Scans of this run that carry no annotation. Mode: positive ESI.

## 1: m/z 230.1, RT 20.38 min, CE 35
strong (>30%): 211.8
medium (5-30%): 181.9 212.8
weak (<5%): 224.8

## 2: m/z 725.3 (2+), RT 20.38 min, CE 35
strong (>30%): 976.1 977.0
medium (5-30%): 294.7 324.8 456.5 725.2 814.2 815.3
weak (<5%): 634.5 708.0

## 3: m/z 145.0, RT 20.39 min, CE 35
strong (>30%): 144.6

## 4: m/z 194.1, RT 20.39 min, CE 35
strong (>30%): 193.7
weak (<5%): 86.9 177.1

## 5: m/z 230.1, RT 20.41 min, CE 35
strong (>30%): 229.7
weak (<5%): 193.8 194.8 211.8

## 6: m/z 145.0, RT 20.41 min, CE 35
strong (>30%): 144.7

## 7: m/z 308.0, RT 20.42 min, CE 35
strong (>30%): 307.7

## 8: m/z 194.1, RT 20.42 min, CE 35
strong (>30%): 193.8
weak (<5%): 129.8 177.0

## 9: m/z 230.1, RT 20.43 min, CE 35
strong (>30%): 229.7
weak (<5%): 193.8 211.7

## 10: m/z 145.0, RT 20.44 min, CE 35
strong (>30%): 144.7

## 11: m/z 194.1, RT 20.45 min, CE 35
strong (>30%): 193.7
weak (<5%): 165.8 182.0

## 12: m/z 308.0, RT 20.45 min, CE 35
strong (>30%): 307.7
weak (<5%): 289.8 290.8

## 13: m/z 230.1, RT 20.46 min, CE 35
strong (>30%): 229.7
weak (<5%): 151.9 181.8 193.8 211.8 212.8

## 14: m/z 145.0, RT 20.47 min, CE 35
strong (>30%): 144.8

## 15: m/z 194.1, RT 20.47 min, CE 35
strong (>30%): 193.7
weak (<5%): 135.9

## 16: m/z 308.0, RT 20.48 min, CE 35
strong (>30%): 307.6
weak (<5%): 244.7 248.7 261.8 262.8 266.9 271.7 279.7 289.7 290.7

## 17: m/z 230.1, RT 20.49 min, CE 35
strong (>30%): 211.7
medium (5-30%): 193.8 212.9
weak (<5%): 190.0

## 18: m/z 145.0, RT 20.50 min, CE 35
strong (>30%): 144.7

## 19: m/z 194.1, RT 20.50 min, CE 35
strong (>30%): 193.7
weak (<5%): 110.9 175.9 176.8 179.2

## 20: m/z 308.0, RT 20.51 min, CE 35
strong (>30%): 307.7
weak (<5%): 168.9 231.9 239.7 261.7 263.8 279.8 284.3 287.9 289.7

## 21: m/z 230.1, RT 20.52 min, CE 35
strong (>30%): 211.8
medium (5-30%): 193.8
weak (<5%): 85.9

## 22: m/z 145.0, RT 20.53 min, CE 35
strong (>30%): 144.6

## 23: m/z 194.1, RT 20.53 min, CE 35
strong (>30%): 193.7
weak (<5%): 165.8

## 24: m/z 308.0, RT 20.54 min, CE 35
strong (>30%): 307.6
weak (<5%): 224.8 227.1 248.8 272.3 278.0 287.2 289.8 297.7 299.2

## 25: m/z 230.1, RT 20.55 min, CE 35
strong (>30%): 211.7
medium (5-30%): 193.8
weak (<5%): 171.9 212.9

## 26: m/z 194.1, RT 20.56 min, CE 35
strong (>30%): 193.7
weak (<5%): 173.2

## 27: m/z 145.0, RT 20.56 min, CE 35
strong (>30%): 144.8

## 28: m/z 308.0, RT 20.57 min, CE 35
strong (>30%): 307.7

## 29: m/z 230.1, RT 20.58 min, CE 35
strong (>30%): 211.7
medium (5-30%): 193.9 212.8
weak (<5%): 143.9 154.9 208.1

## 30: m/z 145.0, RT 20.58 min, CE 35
strong (>30%): 144.6

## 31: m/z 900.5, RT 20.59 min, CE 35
strong (>30%): 900.3

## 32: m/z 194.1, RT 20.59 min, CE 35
strong (>30%): 193.8

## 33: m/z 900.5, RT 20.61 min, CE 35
strong (>30%): 900.2

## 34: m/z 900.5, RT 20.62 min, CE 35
strong (>30%): 884.2 892.4 896.5
medium (5-30%): 448.9 577.5 755.4 784.3 855.5 871.9 873.3

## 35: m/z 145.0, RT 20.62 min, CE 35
strong (>30%): 144.6

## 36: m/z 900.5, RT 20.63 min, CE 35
strong (>30%): 900.3

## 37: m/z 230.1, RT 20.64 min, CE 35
strong (>30%): 211.8
medium (5-30%): 212.8

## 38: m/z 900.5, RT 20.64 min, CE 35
strong (>30%): 900.5
weak (<5%): 893.8 896.4

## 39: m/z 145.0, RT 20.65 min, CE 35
strong (>30%): 144.8

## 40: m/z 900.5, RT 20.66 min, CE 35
strong (>30%): 900.2

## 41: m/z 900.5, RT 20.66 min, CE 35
strong (>30%): 900.5
weak (<5%): 896.2 898.9

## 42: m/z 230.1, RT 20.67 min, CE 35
strong (>30%): 229.7
weak (<5%): 151.9 181.8 193.8 211.8 212.9

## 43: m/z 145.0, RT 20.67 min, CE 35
strong (>30%): 144.7

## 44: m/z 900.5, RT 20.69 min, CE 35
strong (>30%): 900.3

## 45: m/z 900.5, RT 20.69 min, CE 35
strong (>30%): 900.5
weak (<5%): 899.2

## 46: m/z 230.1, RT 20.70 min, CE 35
strong (>30%): 211.7
medium (5-30%): 212.8

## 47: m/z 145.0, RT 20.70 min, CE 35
strong (>30%): 144.6

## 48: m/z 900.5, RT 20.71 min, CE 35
strong (>30%): 900.3

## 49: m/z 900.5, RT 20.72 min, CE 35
strong (>30%): 900.5

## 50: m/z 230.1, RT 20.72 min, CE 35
strong (>30%): 229.7
weak (<5%): 211.8

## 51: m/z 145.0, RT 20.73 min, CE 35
strong (>30%): 144.6

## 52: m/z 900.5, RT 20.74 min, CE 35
strong (>30%): 900.3

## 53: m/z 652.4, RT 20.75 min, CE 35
strong (>30%): 592.1 593.2 633.8 652.0
medium (5-30%): 471.9 574.0
weak (<5%): 412.0 490.0 605.0 634.8

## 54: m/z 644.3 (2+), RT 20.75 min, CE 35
strong (>30%): 644.2 814.4 815.2
medium (5-30%): 294.6 464.7 513.2 593.1 626.8 640.1 652.5

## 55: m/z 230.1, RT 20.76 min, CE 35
strong (>30%): 229.7
weak (<5%): 211.7

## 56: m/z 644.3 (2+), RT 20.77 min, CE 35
strong (>30%): 627.0 644.1 815.1
medium (5-30%): 563.6 577.2 583.2 626.4 638.4 653.2 814.1

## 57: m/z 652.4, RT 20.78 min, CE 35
strong (>30%): 592.2 633.8 652.0
medium (5-30%): 574.1 593.1
weak (<5%): 412.0 472.0 490.1 605.0

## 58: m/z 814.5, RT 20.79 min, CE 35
strong (>30%): 754.1
medium (5-30%): 634.0 755.2 814.1
weak (<5%): 574.2 592.2 635.0 652.1

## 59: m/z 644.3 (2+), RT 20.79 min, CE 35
strong (>30%): 814.2 815.1
medium (5-30%): 294.7 456.5 457.4 592.1 593.0
weak (<5%): 553.6 653.2 816.0

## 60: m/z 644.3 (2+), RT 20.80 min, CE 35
strong (>30%): 814.1 815.1
medium (5-30%): 294.6 456.1 456.9 553.7 569.1 591.9 593.2 626.9

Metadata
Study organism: Solanum lycopersicum
Instrument: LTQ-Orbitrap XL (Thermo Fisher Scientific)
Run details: organism: Solanum lycopersicum; ecotype: Micro-Tom; tissue: fruit
Study: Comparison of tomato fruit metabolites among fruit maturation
